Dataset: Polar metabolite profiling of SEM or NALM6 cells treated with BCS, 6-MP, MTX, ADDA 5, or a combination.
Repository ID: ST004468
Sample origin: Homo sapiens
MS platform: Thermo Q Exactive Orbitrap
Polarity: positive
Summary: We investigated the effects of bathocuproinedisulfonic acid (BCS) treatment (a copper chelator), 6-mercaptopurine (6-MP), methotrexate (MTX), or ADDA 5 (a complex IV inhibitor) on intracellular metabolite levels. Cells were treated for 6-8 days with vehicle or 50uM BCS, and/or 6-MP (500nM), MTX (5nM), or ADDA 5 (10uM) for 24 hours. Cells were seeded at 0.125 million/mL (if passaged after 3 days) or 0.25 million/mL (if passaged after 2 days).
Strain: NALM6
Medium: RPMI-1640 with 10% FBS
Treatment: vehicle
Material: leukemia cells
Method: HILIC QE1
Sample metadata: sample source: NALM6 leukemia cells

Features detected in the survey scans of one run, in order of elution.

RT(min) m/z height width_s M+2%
10.08 243.061 7.0e4 15 -
10.08 184.080 5.7e4 11 -
10.08 237.196 5.1e4 15 -
10.10 124.050 1.4e5 49 -
10.10 403.098 1.0e5 45 -
10.10 348.055 9.0e4 16 -
10.10 346.124 8.2e4 13 -
10.10 150.127 7.0e4 72 -
10.10 97.040 4.8e4 11 -
10.13 335.059 5.3e4 11 -
10.16 304.066 4.6e5 13 -
10.16 229.045 2.3e5 13 -
10.16 376.098 1.3e5 15 -
10.16 452.103 9.1e4 54 -
10.16 410.122 7.9e4 11 -
10.16 411.124 7.8e4 37 -
10.16 170.117 5.5e4 13 -
10.18 308.097 4.0e5 26 -
10.18 231.011 3.8e5 19 -
10.18 442.063 3.6e5 23 -
10.18 277.066 3.5e5 18 -
10.18 366.103 2.6e5 15 -
10.18 331.077 2.6e5 18 -
10.18 226.055 2.5e5 18 -
10.18 274.055 2.4e5 15 -
10.18 320.061 2.3e5 31 -
10.18 589.044 2.0e5 15 -
10.18 403.118 2.0e5 32 -
10.18 428.093 1.8e5 13 -
10.18 282.082 1.7e5 19 -
10.18 165.051 1.3e5 19 -
10.18 476.033 1.2e5 15 -
10.18 336.103 9.9e4 21 -
10.18 406.097 9.9e4 44 -
10.18 337.030 8.9e4 47 -
10.18 441.066 8.9e4 15 -
10.18 454.997 8.7e4 19 -
10.18 186.095 7.8e4 81 -
10.18 180.050 7.8e4 11 -
10.18 447.018 7.6e4 23 -
10.18 364.087 7.6e4 11 -
10.18 208.081 7.3e4 11 -
10.18 338.157 7.3e4 85 -
10.18 348.092 7.1e4 37 -
10.18 286.055 7.1e4 29 -
10.18 415.172 6.7e4 28 -
10.18 156.990 6.2e4 8 -
10.18 227.066 6.1e4 15 -
10.18 517.129 6.0e4 34 -
10.18 426.991 5.9e4 19 -
10.18 254.087 5.7e4 10 -
10.18 398.092 5.7e4 18 -
10.18 150.026 5.6e4 23 -
10.18 234.148 5.6e4 90 -
10.18 379.098 5.1e4 55 -
10.21 584.088 7.7e5 15 -
10.21 422.035 5.4e5 16 -
10.21 561.921 3.7e5 18 55
10.21 602.948 2.3e5 19 -
10.21 461.103 2.1e5 15 -
10.21 479.114 1.9e5 18 -
10.21 334.096 7.7e4 13 -
10.21 525.029 7.2e4 11 -
10.21 788.615 7.2e4 29 -
10.21 409.108 6.6e4 49 -
10.21 200.040 5.8e4 15 -
10.21 257.044 5.2e4 13 -
10.24 291.129 5.7e5 16 -
10.24 567.969 9.1e4 20 -
10.26 737.993 3.4e5 16 -
10.26 252.071 2.2e5 19 -
10.26 589.009 1.6e5 18 -
10.26 565.918 9.2e4 16 -
10.26 458.022 6.5e4 10 -
10.29 333.092 5.9e5 18 -
10.29 529.970 5.7e5 15 22
10.29 570.998 5.0e5 18 18
10.29 344.108 2.3e5 15 -
10.29 164.067 1.6e5 28 -
10.29 585.092 1.3e5 16 -
10.29 564.920 1.1e5 18 -
10.29 753.970 9.8e4 13 -
10.29 124.096 8.0e4 20 -
10.29 601.951 6.9e4 13 -
10.32 139.018 1.5e5 39 -
10.32 317.061 1.3e5 18 -
10.32 393.290 6.6e4 36 -
10.32 311.054 6.2e4 10 -
10.35 428.036 7.4e5 26 -
10.35 124.082 3.2e5 15 -
10.35 180.044 1.4e5 26 -
10.35 523.997 8.6e4 15 -
10.35 376.087 8.3e4 28 -
10.35 284.098 7.7e4 44 -
10.35 99.055 6.6e4 23 -
10.35 545.959 6.4e4 16 -
10.35 261.061 5.9e4 6 -
10.35 268.066 5.6e4 13 -
10.35 137.059 5.0e4 28 -
10.35 143.081 4.9e4 56 -
10.35 315.082 4.9e4 28 -
10.37 529.986 7.4e5 24 -
10.37 348.070 6.7e5 28 -
10.37 124.082 3.1e5 26 -
10.37 207.061 1.2e5 36 -
10.37 164.128 8.7e4 44 -
10.37 438.123 7.7e4 16 -
10.37 216.018 7.6e4 21 -
10.37 281.098 7.4e4 44 -
10.37 168.029 7.1e4 20 -
10.37 393.113 6.8e4 28 -
10.37 422.092 6.2e4 39 -
10.37 364.065 6.2e4 8 -
10.37 131.085 6.1e4 33 -
10.37 288.071 6.0e4 39 -
10.37 537.191 5.6e4 55 -
10.37 161.071 5.5e4 60 -
10.37 152.056 5.3e4 13 -
10.37 247.093 5.2e4 11 -
10.37 278.120 5.0e4 15 -
10.37 214.180 4.8e4 26 -
10.40 746.097 1.6e5 16 -
10.40 441.079 1.1e5 28 -
10.40 123.040 9.2e4 39 -
10.40 355.098 8.9e4 25 -
10.40 547.151 5.6e4 11 -
10.40 439.224 4.8e4 65 -
10.40 238.089 4.8e4 25 -
10.43 335.071 1.8e5 15 -
10.43 450.018 7.4e4 31 -
10.43 118.065 5.5e4 28 -
10.43 477.082 5.2e4 21 -
10.45 104.107 5.6e5 28 -
10.45 251.087 2.0e5 21 -
10.45 370.097 1.4e5 31 -
10.45 177.050 1.3e5 11 -
10.45 359.069 1.1e5 21 -
10.45 569.009 1.0e5 28 -
10.45 363.067 9.7e4 20 -
10.45 350.157 8.3e4 54 -
10.45 394.109 8.2e4 18 -
10.45 272.076 8.0e4 21 -
10.45 290.268 7.8e4 63 -
10.45 381.171 7.5e4 42 -
10.45 706.225 6.9e4 41 -
10.45 221.055 6.0e4 51 -
10.45 112.075 5.2e4 26 -
10.45 433.331 4.8e4 70 -
10.45 452.246 4.2e4 13 -
10.48 342.082 6.2e4 26 -
10.48 181.990 6.1e4 49 -
10.48 72.081 5.7e4 52 -
10.48 211.035 5.5e4 10 -
10.48 172.141 5.5e4 20 -
10.48 229.199 5.2e4 36 -
10.48 312.126 5.1e4 73 -
10.48 154.061 4.8e4 56 -
10.48 190.107 4.6e4 34 -
10.51 247.056 7.3e5 13 -
10.51 362.119 3.5e5 15 -
10.51 100.063 3.0e5 11 -
10.51 391.044 2.6e5 16 -
10.51 348.056 5.3e4 24 -
10.51 420.318 5.0e4 18 -
10.51 366.085 4.7e4 41 -
10.54 375.114 6.7e5 11 -
10.54 334.087 9.2e4 15 -
10.54 483.084 7.5e4 23 -
10.54 269.038 7.1e4 8 -
10.54 90.091 6.7e4 16 -
10.54 308.061 5.7e4 10 -
10.54 412.389 5.5e4 123 -
10.54 309.227 5.4e4 36 -
10.54 313.118 4.3e4 18 -
10.54 158.117 4.1e4 20 -
10.56 181.008 2.5e5 33 -
10.56 252.993 2.2e5 50 -
10.56 365.069 1.8e5 13 -
10.56 95.060 1.1e5 41 -
10.56 428.384 7.0e4 51 -
10.56 362.082 6.8e4 18 -
10.56 88.112 6.4e4 64 -
10.56 249.071 6.1e4 64 -
10.56 265.066 6.0e4 25 -
10.56 213.159 5.8e4 73 -
10.56 617.822 5.7e4 62 -
10.56 126.066 5.7e4 11 -
10.56 160.097 5.6e4 54 -
10.56 167.092 5.3e4 25 -
10.56 237.196 5.2e4 49 -
10.56 162.039 5.0e4 52 -
10.56 239.012 4.7e4 11 -
10.56 163.071 4.4e4 13 -
10.56 112.095 3.8e4 10 -
10.59 277.103 4.5e5 13 -
10.59 190.034 3.5e5 51 -
10.59 360.113 1.4e5 11 -
10.59 206.113 1.3e5 33 -
10.59 231.061 1.3e5 49 -
10.59 189.050 1.1e5 51 -
